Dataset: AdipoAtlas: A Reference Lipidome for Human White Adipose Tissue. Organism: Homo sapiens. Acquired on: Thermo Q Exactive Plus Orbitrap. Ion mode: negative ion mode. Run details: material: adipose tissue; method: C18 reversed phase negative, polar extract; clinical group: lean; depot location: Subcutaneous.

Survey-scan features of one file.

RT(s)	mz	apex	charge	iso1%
475	370.296	4.0e4	-	-
475	404.301	3.5e4	-	-
476	506.861	3.5e4	-	-
478	393.214	1.1e5	1	24
478	491.112	4.1e4	-	-
478	271.228	1.1e5	1	24
479	695.416	6.1e4	1	52
481	134.865	9.8e5	-	-
481	331.221	3.5e4	-	-
482	387.196	5.5e4	-	-
482	415.191	4.1e4	-	-
483	697.431	2.7e5	1	42
483	733.408	6.4e4	1	41
483	743.437	6.3e4	1	46
483	158.975	9.3e5	-	-
483	587.137	5.8e4	-	-
483	649.108	3.5e4	-	-
484	382.145	9.1e4	-	-
484	519.149	4.1e4	-	-
484	655.125	3.5e4	-	-
485	253.217	9.3e4	1	26
487	636.349	3.6e4	1	41
487	568.361	2.3e5	-	-
489	569.365	7.0e4	-	-
491	416.301	1.3e5	1	28
493	406.272	4.7e4	1	33
493	364.938	4.0e4	-	-
493	502.426	4.7e4	-	-
494	299.259	5.8e4	1	26
495	439.207	5.4e4	1	24
496	371.220	9.0e4	1	23
497	433.190	6.6e4	1	29
497	501.178	5.6e4	-	-
497	569.165	3.8e4	-	-
497	437.212	3.6e4	-	-
497	637.152	4.1e4	-	-
502	520.849	4.8e4	-	-
504	370.886	6.1e4	-	-
505	582.880	1.7e5	-	-
505	279.244	9.4e4	1	26
505	297.243	9.2e4	-	-
505	560.885	4.2e4	-	-
505	604.871	3.6e4	-	-
505	134.866	3.5e5	-	-
505	588.897	9.2e4	-	-
505	530.866	6.3e4	-	-
505	444.890	4.8e4	-	-
505	718.855	4.1e4	-	-
505	640.838	3.7e4	-	-
505	566.902	3.5e4	-	-
506	656.885	4.3e4	-	-
506	508.876	1.6e5	-	-
506	395.908	4.7e4	-	-
507	572.851	6.6e4	-	-
507	498.915	5.1e4	-	-
507	598.854	5.0e4	-	-
507	578.868	4.8e4	-	-
508	178.977	6.4e5	-	-
508	424.911	7.4e4	-	-
512	391.252	3.7e4	-	-
512	413.212	6.7e4	-	-
512	441.207	5.9e4	-	-
512	419.273	3.4e4	-	-
513	675.123	4.1e4	-	-
513	772.324	3.9e4	-	-
514	415.207	4.7e4	1	28
515	329.248	2.0e5	1	25
515	545.165	8.7e4	1	29
515	158.975	1.0e6	-	-
515	408.160	1.2e5	1	18
515	477.178	1.0e5	1	23
515	613.152	9.5e4	1	27
515	409.190	9.3e4	1	31
515	704.336	8.0e4	-	-
515	461.200	6.7e4	-	-
516	636.349	1.6e5	1	37
516	279.232	6.4e5	1	19
516	349.241	1.7e5	1	19
516	347.220	5.8e4	1	28
516	398.132	3.4e4	-	-
517	681.140	4.7e4	1	32
518	134.865	1.0e6	-	-
518	393.213	3.9e4	-	-
519	597.175	3.5e4	-	-
520	419.179	1.9e5	-	-
520	305.259	8.9e4	1	22
522	288.936	8.3e4	-	-
522	480.309	7.7e4	1	24
522	420.183	5.5e4	-	-
523	504.442	4.7e4	-	-
524	739.442	5.9e4	-	-
526	396.217	5.3e5	1	27
528	173.926	7.7e4	-	-
530	391.262	3.4e4	-	-
534	134.865	9.5e5	-	-
537	310.931	7.2e5	-	-
538	134.865	9.2e5	-	-
539	158.977	7.5e5	-	-
539	566.834	3.7e4	-	-
542	527.232	3.7e4	-	-
